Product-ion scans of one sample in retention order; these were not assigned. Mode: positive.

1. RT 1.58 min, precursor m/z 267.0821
|MZ|height|
|:---|:---|
|177.0031|100|
|237.0341|36|
|146.9981|24|
|205.0260|8|
|249.1781|3|
|219.0380|2|

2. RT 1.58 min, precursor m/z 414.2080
|MZ|height|
|:---|:---|
|227.1530|100|
|396.2411|93|
|354.2041|43|
|397.1831|36|
|269.1320|23|
|378.1591|19|
|366.1771|16|
|355.1811|16|
|181.1730|16|
|379.2021|16|
|228.1510|13|
|175.1650|9|
|367.1501|8|
|288.1960|8|
|298.2101|8|
|395.1351|7|
|336.2401|7|
|153.0930|7|
|398.0551|6|
|270.2711|5|
|337.1530|5|
|353.3091|5|
|361.2010|4|
|300.1620|4|
|348.2400|4|
|299.1920|4|
|384.1440|3|
|365.0811|3|
|182.0941|3|
|335.1790|3|
|238.0820|3|
|360.1311|3|
|271.1771|3|
|268.2471|2|
|182.9991|2|
|201.1730|2|

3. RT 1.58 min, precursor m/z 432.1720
|MZ|height|
|:---|:---|
|414.1871|100|
|415.2191|46|
|342.2220|40|
|413.1861|31|
|396.2211|18|
|288.2851|12|
|366.1591|10|
|397.1691|10|
|319.1290|10|
|416.1980|9|
|390.2360|8|
|227.1991|7|
|355.2430|6|
|287.1400|5|
|175.1511|5|
|343.1300|5|
|387.9801|4|
|373.1910|4|
|270.2581|4|
|379.2310|4|
|395.1551|4|
|301.1031|4|
|181.1881|4|
|271.0710|4|
|371.0840|4|
|300.1901|4|
|372.1740|3|
|365.0840|3|
|378.0770|3|
|400.4471|3|
|389.0301|3|
|387.0901|3|
|317.1371|3|
|286.0961|3|
|269.0230|3|
|356.1900|3|

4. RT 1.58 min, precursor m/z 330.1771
|MZ|height|
|:---|:---|
|312.1551|100|
|313.1681|45|
|227.1050|32|
|295.2361|24|
|217.1130|21|
|271.1581|9|
|296.1581|7|
|228.0481|6|
|175.1540|6|
|112.0620|6|
|269.0720|6|
|253.1480|5|
|199.1851|4|
|181.1170|4|
|314.0800|4|
|311.2121|4|
|216.0330|4|
|228.9641|3|
|294.1290|3|
|173.1750|3|
|268.1471|3|
|254.1450|3|
|272.1631|3|
|182.0311|2|

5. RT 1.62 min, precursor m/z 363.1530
|MZ|height|
|:---|:---|
|345.1070|100|
|346.1591|80|
|297.1660|32|
|344.1620|27|
|314.0940|22|
|195.0570|21|
|302.0881|9|
|327.2071|8|
|220.1241|7|
|238.1710|7|
|336.2350|6|
|326.1371|6|
|219.0970|6|
|317.9971|6|
|334.2631|6|
|335.0821|6|
|292.0741|6|
|328.2090|6|
|315.1021|5|
|265.0950|5|
|196.1401|5|
|316.1731|5|
|298.0150|5|
|319.1330|4|
|273.0041|4|
|347.0030|4|
|218.0970|4|
|211.0970|3|
|200.0800|3|
|222.1890|3|
|250.2030|3|
|289.0600|3|
|236.0751|2|
|308.0360|2|
|194.1541|2|
|264.0681|2|

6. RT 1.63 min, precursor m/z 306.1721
|MZ|height|
|:---|:---|
|195.0751|100|
|289.1821|34|
|261.0430|19|
|196.0390|16|
|193.1921|12|
|288.1071|7|
|290.1901|5|
|262.0741|4|
|277.1551|4|
|192.0330|3|
|179.1050|2|

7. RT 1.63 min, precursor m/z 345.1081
|MZ|height|
|:---|:---|
|297.1131|100|
|327.1660|51|
|328.1681|18|
|326.1741|13|
|309.0561|11|
|195.1211|10|
|299.2320|8|
|302.0550|8|
|246.9801|8|
|317.1131|7|
|297.9921|6|
|196.1511|6|
|296.0451|5|
|316.0141|5|
|193.1201|5|
|300.2910|4|
|125.0101|4|
|220.0220|4|
|222.0381|4|
|291.0290|4|
|230.0641|3|
|275.0871|3|
|313.9770|3|
|219.1070|3|
|263.0560|3|
|318.1320|3|
|229.0440|2|
|202.1000|2|
|208.9791|2|
|138.0460|2|
|236.9980|2|

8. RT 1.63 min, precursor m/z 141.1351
|MZ|height|
|:---|:---|
|70.0141|100|
|98.1061|90|
|123.0550|34|
|123.9810|28|
|96.0891|18|
|84.0671|14|
|113.0930|10|
|99.0150|6|
|112.0370|3|
|72.0281|3|
|60.0300|2|

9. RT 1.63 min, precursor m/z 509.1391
|MZ|height|
|:---|:---|
|347.0861|100|
|491.1650|54|
|490.2211|48|
|348.1160|27|
|364.9861|23|
|472.1131|23|
|492.1070|22|
|329.1270|12|
|460.1951|10|
|479.2461|10|
|464.3210|9|
|412.1121|7|
|330.1171|7|
|421.0831|7|
|435.1270|6|
|499.7731|6|
|378.2071|6|
|250.0570|6|
|363.1601|6|
|400.2280|5|
|449.2841|5|
|394.1431|5|
|354.1431|5|
|389.1370|5|
|286.0650|5|
|473.2101|5|
|282.1811|4|
|359.0180|4|
|438.1180|4|
|280.2380|4|
|395.0430|4|
|450.1611|4|
|391.3511|4|
|368.2700|4|
|481.1400|4|
|355.1490|3|

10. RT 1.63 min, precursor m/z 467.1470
|MZ|height|
|:---|:---|
|407.1111|100|
|365.1000|21|
|408.0450|15|
|437.1051|13|
|305.0101|11|
|449.0830|8|
|347.0760|6|
|245.0491|5|
|450.1570|4|
|437.9001|3|

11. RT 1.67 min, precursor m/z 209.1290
|MZ|height|
|:---|:---|
|125.1201|100|
|181.0961|60|
|84.0841|33|
|153.0341|16|
|70.0071|14|
|112.0591|8|

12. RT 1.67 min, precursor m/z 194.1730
|MZ|height|
|:---|:---|
|166.0761|100|
|167.0701|75|
|125.0511|18|
|70.0591|16|
|97.0761|16|
|98.0891|13|
|177.1601|5|
|176.0851|4|
|149.0471|3|

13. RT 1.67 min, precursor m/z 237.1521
|MZ|height|
|:---|:---|
|194.1501|100|
|209.1951|40|
|195.1381|22|
|220.1341|9|
|112.0950|7|
|210.1590|5|
|218.0731|4|
|140.0741|4|
|188.0231|3|
|166.1061|3|
|178.0470|3|
|219.0030|3|
|208.0891|3|
|206.2411|2|

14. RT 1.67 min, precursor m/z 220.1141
|MZ|height|
|:---|:---|
|177.1151|100|
|149.0591|23|
|151.1661|19|
|178.2091|18|
|201.9981|8|
|191.2230|6|
|174.8311|3|
|121.1130|3|
|152.0660|3|
|135.0180|3|

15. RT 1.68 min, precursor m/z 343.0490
|MZ|height|
|:---|:---|
|325.0810|100|
|324.2421|44|
|289.1400|34|
|258.9481|14|
|296.0760|14|
|307.1991|11|
|282.1131|11|
|325.8920|9|
|306.0821|8|
|144.9300|8|
|295.1040|7|
|312.1761|7|
|315.1340|7|
|294.2220|7|
|268.9621|6|
|178.0070|6|
|116.0690|6|
|319.0451|6|
|198.0211|6|
|264.1421|5|
|127.9600|5|
|173.0311|5|
|162.9340|5|
|266.0190|4|
|278.0430|4|
|298.0961|4|
|255.1970|4|
|225.9800|4|
|242.1091|4|
|227.2040|4|
|261.1910|4|
|271.0640|3|
|284.2231|3|
|302.1670|3|
|309.0851|3|
|197.1500|3|

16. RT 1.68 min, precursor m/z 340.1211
|MZ|height|
|:---|:---|
|322.1530|100|
|323.0581|79|
|304.1711|53|
|266.0120|31|
|197.0971|26|
|225.1941|21|
|324.1071|19|
|280.0421|18|
|154.9521|18|
|295.1690|18|
|250.0780|18|
|305.0480|17|
|292.9661|16|
|292.0850|15|
|173.1220|13|
|136.0440|12|
|186.0741|11|
|279.0630|11|
|297.2130|10|
|266.9501|10|
|296.2530|10|
|320.1010|9|
|268.0221|9|
|248.1571|8|
|284.2020|8|
|196.0600|8|
|294.0560|8|
|311.2600|7|
|264.0000|7|
|291.2340|7|
|176.1080|7|
|259.1000|7|
|270.8421|7|
|201.9240|7|
|233.1040|6|
|251.3180|6|

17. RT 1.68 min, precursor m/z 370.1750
|MZ|height|
|:---|:---|
|304.1420|100|
|352.1651|52|
|334.1841|48|
|305.1090|18|
|207.1151|10|
|226.1121|9|
|335.1601|9|
|353.1151|6|
|316.1871|6|
|351.2861|3|

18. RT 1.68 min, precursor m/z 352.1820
|MZ|height|
|:---|:---|
|304.2201|100|
|334.1411|91|
|207.1351|58|
|316.1590|31|
|334.9991|11|
|179.1121|10|
|207.9741|6|
|333.2180|5|
|110.0571|5|
|322.1571|5|
|335.9231|4|
|219.0181|3|
|303.1810|3|
|304.9331|3|
|324.0910|2|
|320.1420|2|
|293.8391|2|

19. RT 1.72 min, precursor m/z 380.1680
|MZ|height|
|:---|:---|
|306.1891|100|
|195.1351|86|
|362.1460|42|
|344.1660|35|
|320.1711|29|
|290.1620|29|
|307.1031|24|
|363.1541|24|
|350.2021|14|
|345.0771|12|
|353.1411|11|
|332.1351|9|
|292.1181|8|
|194.1931|8|
|291.1171|8|
|361.1181|8|
|196.1311|8|
|289.2130|7|
|167.0741|7|
|188.0621|6|
|321.1230|6|
|237.1261|6|
|238.1291|5|
|256.2090|5|
|333.1331|4|
|308.0751|4|
|212.2061|4|
|261.1240|4|
|351.1870|4|
|364.1861|3|
|193.1300|3|
|222.1530|3|
|302.1051|2|
|327.0981|2|
|293.1931|2|
|335.2160|2|

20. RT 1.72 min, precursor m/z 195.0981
|MZ|height|
|:---|:---|
|167.1500|100|
|125.0790|17|
|98.0611|16|
|166.1721|14|
|168.0890|9|
|69.9780|8|

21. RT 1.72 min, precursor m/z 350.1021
|MZ|height|
|:---|:---|
|253.0740|100|
|247.1261|97|
|332.1891|49|
|275.1041|21|
|238.0861|14|
|150.1620|10|
|282.3000|10|
|263.1830|10|
|218.0541|9|
|269.0470|7|
|247.9520|7|
|139.9200|6|
|233.9490|6|
|284.1060|4|
|195.0090|4|
|314.0530|4|
|322.2180|4|
|230.0040|4|
|212.0120|4|
|159.1150|4|
|232.9870|3|
|253.9810|3|
|330.9491|3|
|304.2301|3|
|153.9470|3|
|197.0600|3|
|241.0000|3|
|275.7160|3|
|293.2840|3|
|344.2230|3|
|321.0580|3|
|294.2360|3|
|205.1430|2|

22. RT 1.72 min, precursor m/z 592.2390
|MZ|height|
|:---|:---|
|250.0390|100|
|574.2531|51|
|575.1860|31|
|495.1501|20|
|222.1441|20|
|343.2041|19|
|535.1611|15|
|478.0760|13|
|251.0521|12|
|565.3201|12|
|211.0520|11|
|557.1960|11|
|564.1981|11|
|382.1411|10|
|479.3340|9|
|573.1230|9|
|546.1700|9|
|307.1780|8|
|438.0161|8|
|496.1630|7|
|308.0490|7|
|222.8740|7|
|556.2690|6|
|325.1680|6|
|536.1461|6|
|477.0720|5|
|518.1750|5|
|268.1190|4|
|344.1650|4|
|555.2021|4|
|381.0250|4|
|430.1960|4|
|576.1561|4|
|422.3761|3|
|436.0330|3|
|298.0240|3|

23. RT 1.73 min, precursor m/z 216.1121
|MZ|height|
|:---|:---|
|96.9731|100|
|168.0471|79|
|170.0881|73|
|143.0851|56|
|140.0531|33|
|198.0751|21|
|84.0691|20|
|168.9950|16|
|144.0390|14|
|188.1081|13|
|72.0311|10|
|122.0500|9|
|155.9991|9|
|171.0681|6|
|112.0361|6|
|127.0350|6|
|98.1011|5|
|126.1621|4|
|152.0091|4|
|186.0860|4|
|149.0850|4|
|200.0740|3|
|197.0671|3|
|147.9851|3|
|124.0550|2|
|180.1400|2|
|199.0500|2|
|99.0460|2|
|134.0261|2|
|140.8801|2|
|172.1580|2|
|142.1621|2|
|189.1540|2|
|85.0750|2|

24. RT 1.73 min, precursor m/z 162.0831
|MZ|height|
|:---|:---|
|135.1281|100|
|145.0160|45|
|134.0500|19|
|117.9970|9|
|132.9711|6|
|79.9761|4|
|108.1070|4|
|146.9601|4|
|118.9910|4|
|95.9761|4|
|146.0780|3|
|106.9010|2|
|154.1250|2|
|116.9320|2|
|68.8790|2|

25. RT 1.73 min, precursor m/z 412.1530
|MZ|height|
|:---|:---|
|364.1560|100|
|394.1340|63|
|376.1741|25|
|297.1010|12|
|365.0651|8|
|261.0611|7|
|395.1320|6|
|393.2511|3|
|352.2561|3|
|377.1460|2|

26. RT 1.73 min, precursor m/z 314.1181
|MZ|height|
|:---|:---|
|152.0501|100|
|296.1611|23|
|194.0321|11|
|278.0540|7|
|153.0321|7|
|297.1051|6|
|176.0790|6|
|260.0110|3|
|217.9751|2|

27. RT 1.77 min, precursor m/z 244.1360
|MZ|height|
|:---|:---|
|198.1101|100|
|196.1161|85|
|97.0181|23|
|150.0731|17|
|143.0541|17|
|168.1071|11|
|197.0531|9|
|199.0461|8|
|216.0761|7|
|180.0841|5|
|226.0981|4|
|112.0791|3|
|154.0481|2|
|72.0531|2|

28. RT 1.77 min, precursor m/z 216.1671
|MZ|height|
|:---|:---|
|84.1081|100|
|198.1291|66|
|72.0231|47|
|156.0841|33|
|86.1100|21|
|180.0640|14|
|188.0991|13|
|126.1421|12|
|127.0791|11|
|114.1330|11|
|85.0020|10|
|138.1020|9|
|199.1801|7|
|144.0790|7|
|96.1020|7|
|112.9900|6|
|74.0900|5|
|169.0430|5|
|139.1470|4|
|115.0221|4|
|108.0761|4|
|168.1631|4|
|170.0941|4|
|152.1181|3|
|99.0450|3|
|157.0741|3|
|187.0280|3|
|73.0250|3|
|80.9310|3|
|186.1911|3|
|97.1240|3|
|142.0120|2|
|128.1610|2|
|160.0991|2|
|129.1610|2|
|87.0701|2|

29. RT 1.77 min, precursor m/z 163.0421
|MZ|height|
|:---|:---|
|145.0441|100|
|85.0121|23|
|144.1311|21|
|127.1051|15|
|134.0851|8|
|135.1131|8|
|97.0101|4|
|121.1411|3|
|84.0390|3|
|107.1011|2|
|114.0841|2|

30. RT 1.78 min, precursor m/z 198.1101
|MZ|height|
|:---|:---|
|168.1281|100|
|151.0571|64|
|180.0891|46|
|97.0551|43|
|112.1151|25|
|152.0841|19|
|126.1651|15|
|154.0821|15|
|150.0641|13|
|110.0761|13|
|138.0310|13|
|155.1361|10|
|108.1271|9|
|169.0900|8|
|162.0630|8|
|107.1241|8|
|156.0691|7|
|124.0811|7|
|141.9721|5|
|98.9700|5|
|170.0591|5|
|137.0831|5|
|84.0551|4|
|98.0600|4|
|125.1490|4|
|153.0400|4|
|181.1220|4|
|69.9881|3|
|111.0560|3|
|109.0561|3|
|81.0180|3|
|123.1420|3|
|82.0480|3|
|136.1550|2|
|139.0481|2|
|72.0360|2|

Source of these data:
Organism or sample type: Trichophyton erinacei
Acquired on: Orbitrap Fusion
Sample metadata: extract: HP-20 resin, acetone eluate; medium: Sabouraud dextrose broth; material: culture broth extract; strain: IMI 101051
Data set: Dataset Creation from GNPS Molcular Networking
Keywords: Hedgehog, Trichophyton, Benzylpenicillin
